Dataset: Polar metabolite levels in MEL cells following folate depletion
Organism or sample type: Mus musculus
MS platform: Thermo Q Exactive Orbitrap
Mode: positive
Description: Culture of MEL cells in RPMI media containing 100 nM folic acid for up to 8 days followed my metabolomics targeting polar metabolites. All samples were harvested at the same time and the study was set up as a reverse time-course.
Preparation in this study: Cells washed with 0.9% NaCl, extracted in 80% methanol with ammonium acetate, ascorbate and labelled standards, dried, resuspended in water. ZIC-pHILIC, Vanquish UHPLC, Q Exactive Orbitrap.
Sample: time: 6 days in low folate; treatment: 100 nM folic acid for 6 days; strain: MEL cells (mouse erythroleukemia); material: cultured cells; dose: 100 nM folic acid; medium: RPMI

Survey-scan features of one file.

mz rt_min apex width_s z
274.106 7.05 6.4e4 24 -
570.457 7.05 5.9e4 15 -
392.148 7.05 5.2e4 15 -
257.074 7.07 7.0e4 14 -
140.002 7.09 7.0e5 31 -
124.024 7.09 4.7e5 35 -
98.975 7.09 1.2e5 31 -
245.233 7.09 8.9e4 29 -
204.995 7.09 6.8e4 21 -
199.001 7.09 6.5e4 33 -
245.149 7.09 6.3e4 62 -
186.160 7.09 6.2e4 15 -
222.055 7.09 5.9e4 22 -
198.087 7.09 5.8e4 12 -
224.128 7.09 5.2e4 28 -
144.982 7.13 7.6e5 230 -
264.155 7.13 1.5e5 12 -
166.051 7.13 1.2e5 28 -
129.139 7.13 1.2e5 29 -
230.006 7.13 1.0e5 37 -
241.079 7.13 5.3e4 12 -
315.172 7.15 5.5e4 9 -
214.032 7.17 2.8e5 46 -
142.035 7.17 2.4e5 30 -
158.012 7.17 1.1e5 31 -
246.074 7.17 9.2e4 24 -
164.092 7.17 8.6e4 12 -
126.022 7.17 7.6e4 23 -
151.012 7.17 7.3e4 35 -
307.122 7.17 7.0e4 10 -
125.025 7.17 6.9e4 28 -
240.207 7.17 6.8e4 16 -
312.120 7.17 5.4e4 9 -
272.138 7.17 5.4e4 20 -
168.069 7.17 5.3e4 15 -
263.146 7.17 5.3e4 20 -
234.145 7.21 6.3e5 9 -
172.060 7.21 4.2e5 9 -
248.113 7.21 4.0e5 12 1
70.065 7.21 3.1e5 7 -
371.192 7.21 1.4e5 9 -
84.044 7.21 1.2e5 14 -
367.197 7.21 9.2e4 9 -
284.134 7.21 9.0e4 7 -
141.066 7.21 7.5e4 9 -
154.134 7.21 7.5e4 35 -
324.129 7.21 5.3e4 9 -
219.080 7.21 5.2e4 16 -
253.129 7.21 5.2e4 9 -
261.144 7.22 5.7e5 8 1
284.074 7.22 2.2e5 7 -
327.166 7.22 1.7e5 10 -
396.087 7.22 1.2e5 8 -
314.123 7.22 5.4e4 8 -
374.105 7.24 7.0e5 8 1
205.082 7.24 6.9e5 11 -
334.113 7.24 6.2e5 8 1
397.181 7.24 6.1e5 8 1
316.102 7.24 5.8e5 7 1
307.149 7.24 5.2e5 8 1
250.139 7.24 2.8e5 7 -
304.150 7.24 2.5e5 5 -
311.087 7.24 2.2e5 7 -
170.092 7.24 1.8e5 9 -
346.054 7.24 1.7e5 8 -
357.177 7.24 1.6e5 8 -
245.084 7.24 1.4e5 7 -
188.055 7.24 1.4e5 14 -
201.087 7.24 1.3e5 9 -
390.079 7.24 1.3e5 6 -
191.103 7.24 1.2e5 9 -
174.076 7.24 9.7e4 7 -
246.133 7.24 9.4e4 35 -
469.203 7.24 9.2e4 6 -
341.182 7.24 9.1e4 8 -
170.081 7.24 8.4e4 14 -
274.139 7.24 8.0e4 7 -
320.145 7.24 7.2e4 5 -
288.203 7.24 7.2e4 13 -
133.134 7.24 6.9e4 48 -
281.113 7.24 6.6e4 9 -
475.216 7.24 5.7e4 7 -
257.186 7.24 5.5e4 12 -
467.187 7.26 2.0e5 6 1
377.155 7.26 1.9e5 6 -
194.048 7.28 6.6e5 14 -
282.083 7.28 5.2e5 8 1
146.980 7.28 4.2e5 125 -
123.097 7.28 2.7e5 11 -
358.980 7.28 1.4e5 113 -
747.608 7.28 7.9e4 9 -
310.176 7.28 7.7e4 14 -
103.956 7.28 7.1e4 20 -
358.106 7.28 6.3e4 9 -
339.179 7.28 6.2e4 45 -
253.103 7.28 5.9e4 7 -
309.129 7.30 5.6e4 9 -
116.103 7.32 4.5e5 9 -
114.111 7.32 1.8e5 48 -
148.097 7.32 1.8e5 14 -
281.136 7.32 7.2e4 7 -
314.147 7.32 6.8e4 7 -
266.076 7.32 6.5e4 7 -
158.045 7.36 5.9e5 14 -
141.139 7.36 5.4e5 338 -
170.096 7.36 2.0e5 309 -
732.552 7.36 1.9e5 32 -
185.184 7.36 1.8e5 102 -
284.099 7.36 1.7e5 6 -
220.129 7.36 1.7e5 9 -
262.091 7.36 1.6e5 14 -
421.335 7.36 1.3e5 7 -
411.045 7.36 1.1e5 7 -
264.107 7.36 1.0e5 9 -
364.342 7.36 1.0e5 7 -
256.227 7.36 8.2e4 7 -
257.152 7.36 8.0e4 7 -
442.243 7.36 7.7e4 7 -
326.018 7.36 7.0e4 7 -
452.394 7.36 6.6e4 9 -
359.204 7.36 6.4e4 7 -
343.295 7.36 6.3e4 11 -
336.310 7.36 6.2e4 7 -
356.218 7.36 6.1e4 7 -
492.404 7.36 6.1e4 7 -
349.161 7.36 5.2e4 7 -
242.125 7.40 7.4e5 16 -
210.196 7.40 6.9e5 67 -
154.044 7.40 4.7e5 188 -
307.113 7.40 4.7e5 25 -
219.019 7.40 3.7e5 21 -
245.113 7.40 2.7e5 14 -
290.134 7.40 2.4e5 13 -
746.604 7.40 1.9e5 30 -
501.390 7.40 1.4e5 17 -
328.161 7.40 1.3e5 15 -
371.326 7.40 1.1e5 7 -
457.111 7.40 1.1e5 7 -
344.206 7.40 1.1e5 15 -
292.114 7.40 1.0e5 7 -
498.282 7.40 1.0e5 7 -
414.271 7.40 8.1e4 7 -
530.275 7.40 7.6e4 7 -
354.337 7.40 6.9e4 7 -
400.305 7.40 6.9e4 7 -
284.206 7.40 6.0e4 7 -
786.163 7.43 7.5e5 18 1
88.076 7.43 6.4e5 92 -
138.053 7.43 5.5e5 14 -
160.034 7.43 4.3e5 16 -
354.202 7.43 3.0e5 21 1
343.259 7.43 2.3e5 16 -
329.097 7.43 2.3e5 10 -
237.148 7.43 2.2e5 16 -
378.132 7.43 2.0e5 13 -
506.347 7.43 2.0e5 15 -
156.077 7.43 1.4e5 16 -
350.326 7.43 1.3e5 7 -
255.008 7.43 1.2e5 11 -
417.040 7.43 1.2e5 108 -
252.144 7.43 1.2e5 11 -
471.105 7.43 1.1e5 7 -
467.383 7.43 1.0e5 7 -
285.207 7.43 9.6e4 7 -
344.228 7.43 8.7e4 7 -
326.378 7.43 8.6e4 7 -
329.243 7.43 8.5e4 7 -
116.112 7.47 7.4e5 16 -
327.158 7.47 7.3e5 17 -
116.064 7.47 6.8e5 21 -
116.077 7.47 6.5e5 16 -
116.079 7.47 5.7e5 7 -
199.181 7.47 3.7e5 48 -
228.086 7.47 3.6e5 16 -
453.405 7.47 3.0e5 10 -
121.087 7.47 2.9e5 18 -
87.092 7.47 2.4e5 60 -
185.092 7.47 2.4e5 14 -
778.514 7.47 2.3e5 14 -
221.017 7.47 2.1e5 18 -
295.128 7.47 1.2e5 7 -
257.124 7.47 1.1e5 22 -
352.061 7.47 9.6e4 11 -
380.336 7.47 9.6e4 7 -
415.210 7.47 8.9e4 11 -
271.227 7.47 8.2e4 7 -
267.195 7.47 8.2e4 7 -
514.315 7.47 8.1e4 9 -
258.170 7.47 8.0e4 7 -
444.159 7.47 7.9e4 7 -
409.269 7.47 7.6e4 7 -
381.154 7.47 7.3e4 7 -
311.269 7.47 7.3e4 11 -
329.154 7.47 7.1e4 5 -
415.042 7.51 2.6e5 21 -
212.212 7.51 2.0e5 115 -
154.026 7.51 1.8e5 11 -
343.174 7.51 1.3e5 18 -
212.164 7.51 1.0e5 21 -
291.639 7.51 9.6e4 7 -
507.351 7.51 8.9e4 7 -
284.207 7.51 7.6e4 7 -
299.054 7.51 6.8e4 7 -
280.162 7.51 6.8e4 7 -
410.184 7.51 6.6e4 7 -
340.260 7.51 6.3e4 7 -
189.123 7.55 6.8e5 16 -
217.118 7.55 6.5e5 25 -
353.120 7.55 3.0e5 13 -
158.093 7.55 1.8e5 9 -
313.175 7.55 1.2e5 8 -
454.408 7.55 1.1e5 7 -
512.416 7.55 1.0e5 7 1
356.122 7.55 8.6e4 7 -
374.043 7.55 8.4e4 7 -
282.221 7.55 7.3e4 9 -
364.342 7.55 6.6e4 7 -
439.101 7.55 6.3e4 9 -
349.160 7.55 6.2e4 9 -
388.254 7.55 6.1e4 9 -
279.045 7.55 5.2e4 7 -
116.038 7.59 3.6e5 9 -
185.165 7.59 1.9e5 42 -
250.051 7.59 1.3e5 9 -
393.290 7.59 1.3e5 10 -
217.191 7.59 1.1e5 55 -
664.460 7.59 9.0e4 71 -
100.112 7.59 8.0e4 25 -
256.175 7.59 8.0e4 68 -
290.269 7.59 7.8e4 26 -
348.070 7.59 7.4e4 11 -
304.150 7.59 7.0e4 16 -
432.387 7.59 6.7e4 65 -
274.165 7.59 5.6e4 7 -
194.118 7.63 4.3e5 247 -
422.159 7.63 3.9e5 29 -
273.253 7.63 3.7e5 67 -
343.234 7.63 3.5e5 14 1
404.148 7.63 2.6e5 17 1
263.076 7.63 2.2e5 21 -
708.512 7.63 2.2e5 62 -
131.118 7.63 1.8e5 69 -
226.045 7.63 1.7e5 14 -
298.096 7.63 1.5e5 29 -
231.170 7.63 1.5e5 16 -
229.199 7.63 1.4e5 76 -
189.179 7.63 1.3e5 65 -
230.140 7.63 1.2e5 74 -
786.599 7.63 1.2e5 46 1
371.128 7.63 1.2e5 13 -
428.275 7.63 1.2e5 67 -
228.232 7.63 1.1e5 67 -
358.201 7.63 1.1e5 22 -
215.175 7.63 1.1e5 14 -
83.060 7.63 1.1e5 9 -
251.981 7.63 9.6e4 8 -
364.136 7.63 9.0e4 62 -
464.373 7.63 8.4e4 62 -
223.101 7.63 8.4e4 37 -
172.097 7.63 7.2e4 62 -
288.203 7.63 7.0e4 16 -
370.132 7.63 6.5e4 7 -
314.147 7.63 6.3e4 7 -
290.123 7.63 6.3e4 9 -
354.124 7.63 6.2e4 7 -
300.216 7.63 5.9e4 9 -
142.086 7.63 5.9e4 30 -
416.373 7.63 5.9e4 7 -
271.082 7.63 5.7e4 7 -
253.979 7.63 5.6e4 7 -
288.253 7.63 5.5e4 65 -
400.243 7.63 5.4e4 7 -
451.007 7.63 5.2e4 25 -
280.162 7.63 5.2e4 11 -
444.140 7.64 8.2e4 16 -
385.219 7.64 7.8e4 11 -
147.044 7.66 5.6e5 16 -
119.049 7.66 4.8e5 16 -
171.075 7.66 1.9e5 11 -
156.075 7.66 1.7e5 14 -
289.248 7.66 1.2e5 63 -
647.458 7.66 1.2e5 58 -
142.096 7.66 1.1e5 14 -
116.107 7.66 1.1e5 51 -
259.238 7.66 9.9e4 24 -
237.196 7.66 9.1e4 65 -
121.065 7.66 9.1e4 9 -
170.092 7.66 8.2e4 14 -
154.134 7.66 6.6e4 9 -
128.071 7.66 6.5e4 37 -
263.146 7.66 5.7e4 11 -
400.305 7.66 5.7e4 23 -
413.198 7.66 5.4e4 14 -
130.068 7.70 2.5e5 14 -
127.076 7.70 1.7e5 14 -
204.063 7.70 1.7e5 11 -
183.078 7.70 1.2e5 16 -
403.171 7.70 1.1e5 15 1
173.081 7.70 1.1e5 16 -
192.118 7.70 8.6e4 9 -
437.345 7.70 7.6e4 60 -
153.051 7.70 7.2e4 55 -
136.022 7.70 6.2e4 23 -
261.055 7.70 5.6e4 11 -
200.164 7.74 1.7e5 76 -
144.096 7.74 1.2e5 14 -
192.099 7.74 9.0e4 9 -
709.515 7.74 7.8e4 58 -
188.092 7.74 7.3e4 21 -
221.113 7.74 6.8e4 16 -
340.268 7.74 6.1e4 60 -
172.152 7.74 5.5e4 25 -
364.117 7.76 1.5e5 9 1
308.134 7.76 1.0e5 21 -
369.213 7.78 2.7e5 23 -
268.085 7.78 2.6e5 15 -
139.050 7.78 1.8e5 83 -
263.123 7.78 1.8e5 15 -
138.055 7.78 1.7e5 39 -
90.091 7.78 1.3e5 74 -
324.217 7.78 1.2e5 65 -
331.161 7.78 1.2e5 10 -
189.087 7.78 1.1e5 16 -
144.138 7.78 1.1e5 62 -
198.112 7.78 9.6e4 67 -
680.479 7.78 8.4e4 18 -
245.233 7.78 8.2e4 14 -
112.087 7.78 7.2e4 9 -
103.956 7.78 7.2e4 49 -
149.014 7.78 7.1e4 51 -
168.066 7.78 7.0e4 32 -
260.197 7.78 6.9e4 15 -
117.139 7.78 6.6e4 39 -
620.436 7.78 6.4e4 12 -
238.180 7.78 6.1e4 51 -
184.133 7.78 5.9e4 53 -
302.232 7.78 5.4e4 62 -
358.233 7.78 5.3e4 65 -
435.208 7.78 5.1e4 14 -
128.953 7.82 1.1e5 51 -
261.144 7.82 8.5e4 24 -
360.977 7.82 6.8e4 53 -
367.150 7.82 6.3e4 16 -
165.113 7.82 6.2e4 30 -
142.123 7.82 6.1e4 60 -
169.134 7.82 5.9e4 18 -
98.096 7.82 5.2e4 12 -
457.191 7.82 5.1e4 21 -
235.129 7.86 3.1e5 18 -
242.077 7.86 8.1e4 14 -
168.138 7.89 1.3e5 67 -
125.071 7.89 1.3e5 71 -
217.155 7.89 1.0e5 21 -
417.209 7.89 1.0e5 10 -
151.096 7.89 8.8e4 67 -
155.107 7.89 7.7e4 67 -
125.107 7.89 6.5e4 46 -
274.257 7.89 6.0e4 60 -
813.683 7.89 5.6e4 25 -
405.570 7.93 1.6e5 13 2
224.059 7.93 1.2e5 18 -
423.162 7.93 6.6e4 12 -
280.102 7.93 5.5e4 14 -
359.204 7.95 5.5e4 18 -
257.026 7.97 1.8e5 14 -
218.113 7.97 1.1e5 16 -
832.111 7.97 9.5e4 16 -
253.129 7.97 8.7e4 15 -
416.554 7.97 8.6e4 13 1
146.118 7.97 7.2e4 16 -
238.128 7.97 7.2e4 9 -
236.998 7.97 7.0e4 49 -
576.410 7.97 6.3e4 53 -
146.027 7.97 5.3e4 25 -
162.998 7.97 5.3e4 53 -
401.114 8.01 1.7e5 22 -
186.149 8.01 1.1e5 71 -
255.008 8.01 1.0e5 53 -
371.113 8.01 9.3e4 12 -
356.243 8.01 6.3e4 62 -
366.133 8.03 4.7e5 12 1
386.133 8.03 7.8e4 15 1
380.148 8.05 6.2e4 13 -
170.129 8.09 7.2e5 32 1
385.128 8.09 6.7e5 15 -
266.069 8.09 4.4e5 15 -
246.097 8.09 4.3e5 16 -
89.035 8.09 2.8e5 19 -
234.097 8.09 2.0e5 19 -
192.086 8.09 6.9e4 9 -
275.015 8.09 5.5e4 9 -
274.187 8.09 5.5e4 17 -
213.123 8.13 4.6e5 64 1
198.089 8.13 4.3e5 12 -
177.087 8.13 5.7e4 44 -
249.108 8.16 1.1e5 12 -
284.135 8.16 6.1e4 15 -
234.982 8.16 5.1e4 32 -
357.213 8.18 1.5e5 31 -
97.991 8.20 2.3e5 76 -
